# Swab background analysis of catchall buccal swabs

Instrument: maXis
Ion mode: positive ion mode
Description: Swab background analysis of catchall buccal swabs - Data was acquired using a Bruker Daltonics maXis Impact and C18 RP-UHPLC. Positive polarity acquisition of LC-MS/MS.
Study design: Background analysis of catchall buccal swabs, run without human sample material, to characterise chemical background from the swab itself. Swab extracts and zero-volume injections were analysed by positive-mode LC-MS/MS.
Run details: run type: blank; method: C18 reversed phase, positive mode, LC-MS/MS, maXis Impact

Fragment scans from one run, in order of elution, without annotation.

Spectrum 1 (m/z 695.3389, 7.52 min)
strong (>30%): 695.339
weak (<5%): 109.100 113.063 146.097 184.945 186.112 189.165 192.922 196.074 203.107 230.983 247.112 249.902 261.969 265.061 279.082 291.171 302.968 319.995 335.963 346.847 371.946 380.833 385.089 427.263 441.045 462.233 495.330 524.655 525.853 533.738 534.032 609.309 634.718 662.351 677.237

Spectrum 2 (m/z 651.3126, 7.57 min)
strong (>30%): 651.312
weak (<5%): 105.997 113.060 114.024 115.067 124.048 125.002 138.068 140.914 156.944 160.982 164.934 166.059 181.088 186.112 187.079 206.916 240.082 254.106 264.113 267.121 304.955 309.165 314.845 316.010 328.829 361.164 362.156 368.923 391.199 397.211 412.960 495.007 530.285 559.784 608.425

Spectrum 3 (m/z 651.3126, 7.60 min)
strong (>30%): 651.313
weak (<5%): 107.967 152.044 153.100 164.921 165.117 172.095 195.066 208.992 247.138 267.132 268.904 311.180 315.196 323.011 328.851 347.192 395.952 396.186 400.137 403.281 413.098 415.980 420.799 433.011 498.153 503.376 544.981 551.867 560.372 589.400 597.469 608.403 608.537 616.721 649.013

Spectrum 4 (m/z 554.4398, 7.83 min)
strong (>30%): 102.091 107.969 283.263 340.321 341.327
medium (5-30%): 80.947 90.983 95.086 113.065 115.039 123.116 139.077 169.005 172.098 186.112 198.120 202.897 214.005 251.246 284.260 288.159 297.131 300.291 303.231 306.080 306.850 330.841 330.891 342.324 352.248 357.319 366.343 422.967 439.127 453.038 554.442

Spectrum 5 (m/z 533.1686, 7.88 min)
strong (>30%): 475.208 476.211
medium (5-30%): 80.948 82.953 113.058 121.068 124.931 132.892 133.103 143.032 148.054 149.130 164.931 170.059 172.099 175.137 222.105 254.105 268.102 282.156 285.177 298.785 301.140 311.124 318.844 328.166 431.313 443.123 451.148 473.215 475.419 477.218 485.348 491.175 531.340 531.383

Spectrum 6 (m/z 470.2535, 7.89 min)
strong (>30%): 113.060 311.294 368.351
medium (5-30%): 102.092 114.063 312.298 328.322 369.355 468.440
weak (<5%): 123.117 172.098 184.170 370.356

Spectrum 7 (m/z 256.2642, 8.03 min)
strong (>30%): 120.081 196.112 254.191
medium (5-30%): 87.045 88.072 91.055 92.051 105.072 117.078 118.067 121.082 133.086 134.099 135.106 141.004 152.060 158.084 169.088 170.098 172.100 182.093 197.114 198.117 212.146 212.218 216.055 256.261
weak (<5%): 81.068 119.077 122.103 132.052 168.079 171.104 192.880 200.202 213.142

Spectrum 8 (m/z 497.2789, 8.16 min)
strong (>30%): 441.217 497.278
medium (5-30%): 442.220
weak (<5%): 87.047 130.063 172.098 173.923 194.080 235.048 251.050 253.062 254.107 254.135 267.128 268.126 308.112 309.123 360.173 364.175 365.176 367.690 381.850 384.321 385.154 386.162 407.010 421.235 434.655 443.217 443.742 447.137 482.236 482.301 483.673 484.868

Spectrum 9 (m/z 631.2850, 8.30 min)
strong (>30%): 631.285
medium (5-30%): 113.063 123.122 136.085 146.096 164.926 175.116 185.890 190.041 226.892 251.051 252.875 254.103 261.043 289.920 311.303 390.174 419.242 429.205 429.271 519.261 546.365 572.356 626.759
weak (<5%): 167.922 172.096 174.094 222.894 249.148 283.174 374.896 426.291 429.658 433.226 520.015 628.233

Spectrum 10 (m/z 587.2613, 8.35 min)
strong (>30%): 587.260
medium (5-30%): 113.060 172.095 519.258 558.020
weak (<5%): 82.944 89.057 108.093 112.069 114.090 119.087 123.951 128.073 142.942 142.968 162.015 179.105 186.109 213.112 228.067 235.065 241.902 270.998 280.209 287.178 341.135 343.044 357.164 364.184 432.895 475.317 497.314 501.226 503.282 513.354 584.862

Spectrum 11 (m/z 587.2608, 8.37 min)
strong (>30%): 587.259
medium (5-30%): 107.968 113.062 140.070 147.064 164.927 172.095 176.040 201.165 245.877 250.934 250.975 254.100 257.085 261.245 272.995 278.001 309.950 314.020 331.948 363.176 380.247 416.946 418.250 459.208 474.318 493.993 519.258 529.262 532.714 543.070 558.019 585.068
weak (<5%): 276.990 369.354 373.204

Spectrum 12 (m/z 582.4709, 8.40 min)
strong (>30%): 368.352 369.357
medium (5-30%): 95.088 102.069 102.093 111.124 113.063 115.038 123.117 123.137 172.100 186.120 192.113 205.098 214.075 216.922 242.844 249.033 254.101 268.125 283.256 301.147 311.293 312.301 327.216 328.322 328.397 340.805 368.414 393.965 394.359 395.363 520.267 540.303 579.346 582.472

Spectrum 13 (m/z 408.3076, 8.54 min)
strong (>30%): 178.120 250.178 266.173
medium (5-30%): 87.044 94.031 95.033 101.057 112.037 133.002 136.074 137.082 148.076 150.094 151.094 158.965 160.982 164.105 175.060 186.111 192.137 206.124 206.153 210.120 217.035 221.177 222.173 229.114 240.085 248.164 249.164 251.183 267.183 322.183 327.223 342.426 388.205

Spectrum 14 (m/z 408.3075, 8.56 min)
strong (>30%): 250.178
medium (5-30%): 81.014 94.026 95.031 108.041 113.048 116.067 136.072 137.083 148.141 150.091 154.878 157.103 164.105 165.117 178.121 179.128 185.029 192.133 195.084 200.132 206.117 206.151 207.146 208.112 220.136 221.176 242.283 248.162 251.183 256.100 257.263 266.172 305.135 406.171 406.281

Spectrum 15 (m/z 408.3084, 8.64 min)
strong (>30%): 178.120 250.178
medium (5-30%): 81.018 94.027 108.041 122.058 136.075 137.079 150.089 164.105 192.135 206.116 206.153 207.155 221.175 248.160 251.181 266.174 267.176 278.207
weak (<5%): 103.040 103.078 151.100 172.095 179.122 184.021 186.123 193.138 194.934 220.166 223.131 271.246 283.262 339.287 393.235 406.283

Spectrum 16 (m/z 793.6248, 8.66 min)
strong (>30%): 221.175 250.178 266.173
medium (5-30%): 94.027 122.057 150.090 164.106 178.120 192.137 206.149 220.167 222.178 248.161 251.182 267.175 362.301 408.310
weak (<5%): 82.026 108.042 109.048 123.065 136.075 137.080 151.096 168.103 179.127 206.115 207.154 221.212 223.180 237.170 249.172 363.308 407.299 409.309 563.371

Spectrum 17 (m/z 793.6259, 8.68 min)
strong (>30%): 221.175 250.177
medium (5-30%): 89.058 94.027 117.085 124.080 136.043 136.073 146.101 150.088 151.097 164.106 165.118 168.103 172.090 175.108 177.115 178.119 183.105 193.112 195.106 206.151 220.167 222.177 248.154 251.181 266.175 294.174 359.192 362.299 406.290 406.333 407.350 484.837 601.504 603.735

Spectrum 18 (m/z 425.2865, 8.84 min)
strong (>30%): 425.289
medium (5-30%): 87.044 101.059 118.981 130.998 137.061 143.032 153.102 164.987 169.027 172.097 181.091 184.889 189.031 191.100 195.116 213.020 230.141 237.951 244.103 252.132 287.053 291.174 295.174 306.101 310.146 315.211 348.200 352.099 359.189 365.192 374.061 380.398 397.282 407.303 423.317

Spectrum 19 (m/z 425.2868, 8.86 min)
strong (>30%): 425.286
medium (5-30%): 98.962 103.017 126.970 127.114 156.946 158.077 163.970 172.098 174.987 175.039 184.888 188.141 209.118 213.023 219.906 225.994 234.200 237.130 242.279 242.844 253.179 254.100 284.804 327.274 331.267 337.156 341.268 352.297 365.209 367.176 368.205 372.325 382.402 383.263 423.326

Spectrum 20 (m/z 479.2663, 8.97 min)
strong (>30%): 479.268
medium (5-30%): 172.098
weak (<5%): 87.047 109.063 124.940 133.084 144.063 169.179 172.200 173.098 182.896 184.891 188.122 228.044 243.169 250.184 251.045 259.180 264.855 268.112 279.142 297.052 298.689 305.250 310.153 349.128 364.176 393.223 393.255 401.239 403.257 406.068 422.841 463.778 464.206 476.325

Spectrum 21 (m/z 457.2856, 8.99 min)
strong (>30%): 345.161 401.223 402.225
medium (5-30%): 251.142 289.099 290.103 346.167 403.229 455.197 455.343 457.285
weak (<5%): 101.057 115.041 126.096 138.066 141.079 145.101 149.080 151.087 172.098 174.125 202.903 210.968 213.073 217.132 221.164 233.182 239.232 254.100 273.120 284.231 338.201 347.703 399.652 404.828 455.229

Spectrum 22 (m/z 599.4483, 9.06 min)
strong (>30%): 599.445
medium (5-30%): 96.919 149.048 154.090 163.027 164.931 172.101 173.132 176.048 184.895 189.072 190.088 206.013 210.997 221.013 235.016 238.062 256.957 259.122 264.854 282.865 284.816 285.237 296.326 315.184 320.885 337.072 393.196 481.354 483.346 487.393 490.030 587.346 591.811 596.740 597.571

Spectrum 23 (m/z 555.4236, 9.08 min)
strong (>30%): 555.424
medium (5-30%): 107.970 172.099 322.151 325.281
weak (<5%): 124.086 130.092 136.951 137.098 153.109 162.907 166.115 170.038 184.892 186.112 225.033 236.066 242.850 264.268 268.123 269.002 270.066 284.820 292.237 293.125 311.141 325.159 331.340 373.247 385.733 436.793 438.673 465.067 519.322 540.340 553.352

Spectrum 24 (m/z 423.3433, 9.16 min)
strong (>30%): 423.344
medium (5-30%): 87.047 95.082 101.058 127.114 131.087 132.061 140.957 142.999 143.089 145.103 152.959 152.999 157.011 162.902 171.130 172.096 172.124 177.102 180.174 184.890 186.109 189.006 190.104 202.103 204.916 239.146 245.151 254.103 261.152 271.106 281.182 281.232 329.082 364.225 391.349

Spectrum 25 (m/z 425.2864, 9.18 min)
strong (>30%): 423.341 425.287
medium (5-30%): 80.948 83.085 117.955 150.091 153.087 153.129 164.097 169.016 172.097 173.095 174.020 175.995 186.121 196.121 197.013 213.049 215.056 223.027 229.002 243.851 258.137 271.128 271.173 275.236 283.129 306.143 313.207 320.166 324.324 365.186 383.327 393.156 411.124 423.253

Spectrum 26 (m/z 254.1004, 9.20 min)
strong (>30%): 87.045 172.097
medium (5-30%): 88.054 89.933 91.053 101.059 105.070 110.062 110.078 112.077 113.079 116.973 120.078 121.087 134.095 136.106 138.976 148.078 149.092 157.103 170.099 171.085 171.108 173.103 174.109 178.043 182.066 195.092 197.094 198.106 200.987 210.075 211.133 212.101 212.133 240.121

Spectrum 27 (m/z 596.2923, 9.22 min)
strong (>30%): 596.292
medium (5-30%): 497.275
weak (<5%): 80.951 87.042 140.089 151.125 213.084 309.118 441.214 448.786 481.283 498.281 579.882

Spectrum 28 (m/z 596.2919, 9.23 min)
strong (>30%): 596.292
medium (5-30%): 497.278
weak (<5%): 137.998 309.125 441.215 498.282

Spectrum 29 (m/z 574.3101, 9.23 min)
strong (>30%): 116.016 347.176 445.195 543.267 544.271
medium (5-30%): 100.023 117.018 147.117 189.162 203.105 242.988 244.993 259.168 291.115 299.048 305.072 312.082 348.180 361.137 362.132 368.144 375.080 389.131 403.236 417.203 431.147 446.201 459.300 487.204 488.206 489.213 518.253 545.266 571.419 572.420 574.312

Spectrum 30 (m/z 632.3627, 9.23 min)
strong (>30%): 101.025 118.068 124.077 125.069 146.096 157.086 164.092 171.121 188.116 206.119 207.024 209.040 209.118 215.097 223.064 224.065 225.045 226.129 232.145 286.831 299.081 300.071 351.245 355.072 356.076 359.028 359.055 373.106 404.107 476.967 497.292 505.357 516.324 612.410 621.399 630.118

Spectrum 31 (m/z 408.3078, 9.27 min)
strong (>30%): 94.023 250.177
medium (5-30%): 95.086 101.061 107.054 108.052 108.087 121.098 150.083 173.006 177.094 177.995 178.118 179.127 206.110 206.151 207.150 209.187 214.251 215.059 215.257 219.207 221.176 222.060 235.074 235.132 237.087 237.161 248.158 251.190 267.180 285.284 360.314 361.200 406.302 408.307

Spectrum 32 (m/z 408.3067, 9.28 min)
strong (>30%): 82.021 94.029 95.036 136.074 150.089 178.119 195.153 206.149 214.253 242.287 243.290 250.178
medium (5-30%): 90.977 104.049 105.100 111.122 132.077 151.103 166.182 172.092 185.129 191.103 192.124 193.134 200.086 220.174 266.171 273.145 278.209 337.148 340.225 346.144 352.315 363.213 406.169 406.336

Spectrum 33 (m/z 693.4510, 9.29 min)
strong (>30%): 102.068 146.095 168.108 693.453
medium (5-30%): 89.062 101.059 117.095 124.083 135.052 145.098 150.084 175.132 177.118 182.796 197.783 205.129 207.788 211.094 230.150 232.133 233.176 236.160 254.147 329.244 350.280 389.245 437.219 438.221 443.294 505.350 506.360 525.348 532.360 670.449 690.551 691.445

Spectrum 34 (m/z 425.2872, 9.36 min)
strong (>30%): 425.286
medium (5-30%): 88.048 111.096 114.135 145.072 147.014 147.120 154.001 158.974 165.023 171.085 182.162 182.981 185.017 186.987 189.023 197.128 214.081 216.078 217.155 223.146 224.020 254.100 256.091 259.087 268.125 282.200 292.210 311.289 313.193 325.162 349.206 351.260 353.294 359.213 423.217

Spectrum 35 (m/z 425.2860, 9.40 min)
strong (>30%): 425.285
medium (5-30%): 80.944 89.045 118.979 142.993 151.045 155.004 169.000 169.199 172.096 173.095 174.130 185.016 185.140 187.028 189.934 194.075 195.095 200.081 213.077 225.051 229.966 231.210 241.800 256.129 272.062 283.269 299.191 316.173 359.185 360.218 381.151 383.288 398.357 423.261 423.334

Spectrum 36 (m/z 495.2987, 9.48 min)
strong (>30%): 268.116 495.300
medium (5-30%): 86.058 112.126 142.980 147.120 163.110 164.918 172.099 186.113 190.875 198.117 221.190 236.112 254.101 255.023 255.941 263.267 280.056 293.216 304.135 323.279 327.094 361.135 367.793 369.113 375.181 380.817 396.387 408.046 454.317 475.821 479.445 490.756 492.290 493.303

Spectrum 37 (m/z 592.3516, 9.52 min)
strong (>30%): 497.278 592.352
medium (5-30%): 441.215 498.281
weak (<5%): 96.080 386.186 387.185 499.287

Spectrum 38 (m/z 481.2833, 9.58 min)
strong (>30%): 481.280
medium (5-30%): 148.122 168.146 172.097 179.033 251.170 254.101 284.815 311.137 311.180 373.189 393.223
weak (<5%): 84.942 144.983 147.091 163.151 188.092 194.081 234.167 236.055 249.159 252.211 259.167 261.136 299.098 299.304 301.173 305.145 317.142 324.188 335.245 340.203 386.467 415.230 440.323 479.343

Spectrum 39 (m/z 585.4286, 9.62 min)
strong (>30%): 219.174 305.195 558.012 585.426
medium (5-30%): 80.054 101.069 113.094 124.087 126.066 128.105 137.049 141.117 147.103 180.909 186.139 203.149 220.176 221.193 233.160 249.128 284.823 287.181 290.172 306.191 321.184 321.220 323.199 364.293 380.266 397.229 455.286 467.351 475.988 569.382 582.431 583.465

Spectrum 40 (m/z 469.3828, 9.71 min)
strong (>30%): 469.382
medium (5-30%): 102.095 111.113 114.056 138.063 138.089 146.915 170.103 172.099 173.103 179.087 182.122 185.094 194.083 208.087 227.206 254.099 256.103 269.207 270.253 271.164 272.312 275.249 281.969 309.121 313.175 329.060 381.228 393.266 413.736 415.299 423.225 436.107 466.530 467.362 467.540
